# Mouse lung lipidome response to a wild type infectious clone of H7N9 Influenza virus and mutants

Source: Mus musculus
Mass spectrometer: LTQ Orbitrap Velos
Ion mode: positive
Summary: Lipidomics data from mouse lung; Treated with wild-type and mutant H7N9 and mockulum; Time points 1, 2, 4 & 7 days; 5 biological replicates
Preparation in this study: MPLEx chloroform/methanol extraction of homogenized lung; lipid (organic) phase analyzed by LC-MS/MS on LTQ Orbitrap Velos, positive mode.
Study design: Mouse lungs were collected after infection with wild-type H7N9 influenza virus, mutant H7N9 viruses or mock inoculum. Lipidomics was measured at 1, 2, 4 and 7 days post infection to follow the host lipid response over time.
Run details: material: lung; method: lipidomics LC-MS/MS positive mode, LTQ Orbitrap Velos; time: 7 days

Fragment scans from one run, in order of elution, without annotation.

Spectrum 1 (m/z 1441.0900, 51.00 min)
706.592:40 707.604:88 708.596:79 709.584:36 720.595:6 721.591:15 722.684:17 723.742:6 732.602:39 733.615:87 734.612:100 735.605:45 746.593:5 747.655:10 748.605:16 749.663:9 890.709:6 891.707:6 916.679:4 917.746:7 1382.071:10

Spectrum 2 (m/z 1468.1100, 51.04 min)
732.622:23 733.637:68 734.612:100 735.624:67 736.601:24 747.625:10 748.646:14 749.631:10 750.609:4 917.729:5 918.668:6 919.707:3 1409.119:7

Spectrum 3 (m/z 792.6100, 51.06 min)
183.997:71 184.968:7 496.436:3 510.474:5 524.486:4 605.716:10 606.630:10 607.583:57 609.610:5 623.555:89 649.636:7 650.549:9 651.572:62 664.458:3 732.694:6 733.567:41 734.602:52 748.602:5 756.666:4 774.510:100 775.541:15

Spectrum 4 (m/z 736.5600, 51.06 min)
125.000:3 184.073:100 185.077:36 186.078:39 187.081:9

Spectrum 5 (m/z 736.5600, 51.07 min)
183.966:100 184.975:43 185.987:45 186.956:16 677.480:7 718.590:3

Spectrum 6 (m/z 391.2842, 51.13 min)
113.072:36 148.962:94 166.959:20 260.139:3 261.066:27 279.085:100 279.723:4 373.275:7

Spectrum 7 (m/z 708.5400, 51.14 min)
184.073:100 185.077:26 186.078:13

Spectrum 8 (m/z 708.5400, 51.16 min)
184.031:100 184.988:39 186.031:16

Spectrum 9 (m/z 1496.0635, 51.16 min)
476.652:9 553.435:6 732.564:83 733.562:97 746.651:17 747.641:40 748.671:34 749.676:56 762.651:8 764.575:82 765.609:88 778.637:10 779.676:16 790.569:6 791.585:6 852.617:5 915.888:7 916.691:5 947.557:5 948.672:6 1003.178:12 1004.532:4 1058.551:12 1130.705:100 1131.695:87 1221.939:8 1223.265:9 1224.191:6 1259.868:7 1370.554:7 1395.099:8 1397.065:6 1437.330:6 1438.161:32 1451.161:7 1479.191:10

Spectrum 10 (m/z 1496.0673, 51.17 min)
476.540:5 732.664:83 733.575:3 734.872:7 746.663:24 748.100:21 748.715:46 749.638:4 762.742:12 763.672:12 764.583:100 765.753:4 778.901:9 789.010:3 790.673:8 897.810:3 915.733:4 1001.582:22 1002.465:9 1004.255:4 1129.702:66 1130.590:59 1241.986:3 1253.993:4 1256.977:4 1338.569:4 1435.985:13 1437.214:22 1438.087:3 1478.200:16

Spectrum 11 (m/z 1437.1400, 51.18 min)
704.732:10 705.696:60 719.704:4 732.655:100 733.659:6 746.693:11 747.689:4 835.760:3 915.710:84 916.752:8 917.832:5 1378.163:7

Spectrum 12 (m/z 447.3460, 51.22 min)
99.069:17 141.077:73 148.977:4 289.071:100 307.172:32 431.081:9

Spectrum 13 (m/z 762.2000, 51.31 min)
184.020:100 185.038:12 266.969:13 267.967:5 268.950:7 281.072:5 283.112:4 340.965:6 342.047:4 343.053:5 355.059:74 356.083:47 357.070:65 371.072:76 372.079:44 373.061:74 429.090:17 430.119:12 431.109:27 445.141:29 446.281:20 447.143:43 476.364:12 477.380:7 478.405:14 479.407:6 510.491:4 577.692:4 578.693:14 579.581:5 621.574:7 701.889:4 702.552:75 703.556:31 743.691:13 744.629:37

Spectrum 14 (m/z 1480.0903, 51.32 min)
732.594:48 746.586:9 747.696:8 748.613:100 762.535:10 931.667:3 1421.073:12

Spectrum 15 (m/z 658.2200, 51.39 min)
163.060:7 237.079:100 238.080:30 239.076:39 311.098:4 313.095:4

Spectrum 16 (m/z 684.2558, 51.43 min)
118.050:100 124.998:3 137.149:3 149.045:21 167.056:6 184.073:81 185.077:4 221.084:21 225.043:22 237.081:12 239.094:9 265.269:6 281.051:12 285.010:18 298.271:4 299.059:9 311.264:4 313.273:4 341.018:44 355.070:41 359.028:71 400.987:8 418.995:5 429.089:23 475.001:5 500.347:3 560.473:4

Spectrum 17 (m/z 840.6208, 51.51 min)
655.632:100 699.583:18 782.629:23 822.618:5

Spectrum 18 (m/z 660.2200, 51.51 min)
163.060:8 165.058:5 184.073:5 237.079:94 238.080:56 239.076:100 240.077:23 241.073:15 313.096:8

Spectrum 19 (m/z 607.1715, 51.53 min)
132.956:10 162.983:81 184.034:5 207.034:4 237.020:100 265.173:10 266.199:11 267.207:6 281.029:7 311.035:76 311.700:3 321.287:3 355.053:4 385.073:95 429.122:3 532.592:4

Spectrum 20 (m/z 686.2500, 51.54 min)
184.012:100 184.970:13 222.050:6 343.175:6 355.111:38 357.117:14 371.191:27 401.672:5 429.016:36 430.154:20 431.094:59 447.159:8 511.349:5 528.507:6 540.277:6 542.389:7 562.531:27 579.228:11 594.466:7 608.567:12 609.316:32 610.317:7 624.499:6 626.401:40 627.351:33 637.222:24 638.504:6 642.484:14 650.493:17 652.423:13 653.420:6 667.406:23 668.452:94 669.383:9 676.573:13 677.451:10

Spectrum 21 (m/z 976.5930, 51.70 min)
348.105:12 394.232:19 428.999:19 578.765:19 583.562:14 591.713:19 627.600:13 629.738:14 638.806:17 650.692:23 655.781:10 659.143:11 662.391:12 686.524:11 689.602:16 710.364:10 717.781:12 743.703:11 746.625:15 748.545:13 749.405:19 764.469:13 776.133:20 784.806:13 791.618:18 814.878:35 817.621:14 835.767:28 846.702:11 847.752:15 859.487:11 895.954:13 903.022:13 917.726:80 930.837:33 958.760:100

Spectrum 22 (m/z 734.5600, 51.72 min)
184.029:100 185.016:31 186.042:13

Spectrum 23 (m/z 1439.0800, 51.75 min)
705.649:6 706.608:98 707.596:85 720.596:14 721.589:14 732.626:91 733.629:100 734.598:8 746.636:12 747.694:16 889.769:4 890.610:5 915.719:8 916.689:18 917.724:8 1380.149:12

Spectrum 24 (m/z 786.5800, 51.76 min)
120.966:5 125.000:8 164.008:4 184.073:100 185.077:37 186.078:36 187.081:9 645.486:4

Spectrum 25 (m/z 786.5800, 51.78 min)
184.018:100 184.993:49 186.005:41 186.976:10 645.527:85 663.580:8 727.484:19 743.484:96 744.131:4 768.532:4

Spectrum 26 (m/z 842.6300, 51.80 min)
184.011:4 655.730:9 656.619:12 657.596:100 701.606:4 782.700:5 783.693:10 784.697:55 824.584:8

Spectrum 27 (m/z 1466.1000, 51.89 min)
732.653:64 733.603:100 734.569:69 746.592:9 747.583:16 748.608:11 916.712:6 917.757:4 1407.119:7

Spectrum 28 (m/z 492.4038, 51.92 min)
91.060:5 137.070:5 149.023:31 167.107:4 184.073:100 231.815:5 326.179:4 383.079:5

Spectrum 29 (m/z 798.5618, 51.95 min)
184.006:77 185.082:3 385.300:6 414.302:29 478.295:8 496.451:4 613.646:12 614.733:3 615.536:9 657.603:3 738.558:16 739.560:55 740.533:4 780.600:100 781.623:9

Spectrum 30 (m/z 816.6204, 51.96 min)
184.020:34 629.680:8 630.678:10 631.652:100 632.669:4 675.629:67 757.635:7 758.658:93 798.642:24

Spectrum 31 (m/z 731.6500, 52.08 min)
127.918:3 184.073:100 336.332:3 434.203:3

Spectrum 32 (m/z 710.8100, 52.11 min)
118.050:32 184.073:100 185.077:13 186.078:12 361.274:5

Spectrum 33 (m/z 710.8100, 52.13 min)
183.973:100 184.958:11 186.077:4 186.985:4 350.235:99 351.054:4 361.244:31 428.340:7 446.325:5 474.414:7 527.463:5 528.500:8 551.443:4 569.579:6 575.647:6 586.494:5 587.582:14 621.498:5 634.480:5 639.828:5 647.564:9 648.587:4 650.530:17 651.372:21 652.476:20 654.553:6 664.478:22 665.598:28 666.538:9 674.549:4 676.612:4 680.570:7 692.462:97 693.420:31 694.680:5 701.768:4

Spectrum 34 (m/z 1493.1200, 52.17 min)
732.598:36 733.605:92 734.615:87 735.643:37 746.621:6 747.613:13 748.637:16 749.731:6 758.595:49 759.626:95 760.624:100 761.595:47 772.670:7 773.632:13 774.681:14 775.718:9 916.743:5 917.748:5 918.683:4 942.647:4 943.789:4 944.847:5 1434.240:15

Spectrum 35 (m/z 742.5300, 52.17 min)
95.086:4 146.982:9 184.073:100 313.273:8 314.276:11 315.280:8 537.493:4 559.466:4 601.512:15

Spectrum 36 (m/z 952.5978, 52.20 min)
233.854:19 330.173:18 353.089:35 431.199:14 478.469:22 481.456:15 503.532:24 526.536:17 636.632:21 640.605:22 643.590:16 652.592:12 657.403:16 680.514:13 694.521:19 711.541:43 758.844:14 784.654:18 790.784:14 796.631:47 803.610:22 824.777:15 844.153:15 852.616:18 864.778:18 874.705:19 877.840:19 878.477:16 889.023:34 892.661:100 909.901:33 910.617:27 920.455:22 923.874:20 934.878:80 935.549:73

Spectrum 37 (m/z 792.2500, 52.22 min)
184.034:7 281.075:8 282.051:3 283.125:4 355.088:5 357.119:4 371.187:4 373.145:5 429.121:9 430.178:7 431.115:11 445.275:3 447.222:6 503.212:10 504.173:7 505.131:27 521.189:6 649.765:14 650.622:100 651.615:93 743.078:54 757.276:20

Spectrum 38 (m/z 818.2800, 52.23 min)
184.002:5 281.043:32 297.148:4 341.099:9 355.065:24 371.190:26 429.122:46 445.168:29 502.204:4 503.117:100 519.162:19 633.736:6 676.671:28 677.667:16 739.900:4 741.140:54 755.342:30 800.660:5

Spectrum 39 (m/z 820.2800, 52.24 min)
183.976:32 267.115:5 281.074:29 282.149:20 282.984:20 341.048:7 342.075:5 343.047:10 355.041:18 356.115:7 357.131:13 371.109:16 372.101:6 373.169:14 429.132:26 430.114:23 431.097:51 445.241:14 446.139:10 447.099:22 503.126:42 504.201:36 505.115:100 519.232:6 520.173:9 521.181:22 634.691:5 637.608:7 678.737:7 727.188:4 742.346:24 743.203:89 757.299:40 759.481:4 761.587:45 802.625:8

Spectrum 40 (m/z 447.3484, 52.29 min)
99.106:17 141.080:70 148.958:6 289.072:100 307.168:34 431.099:6
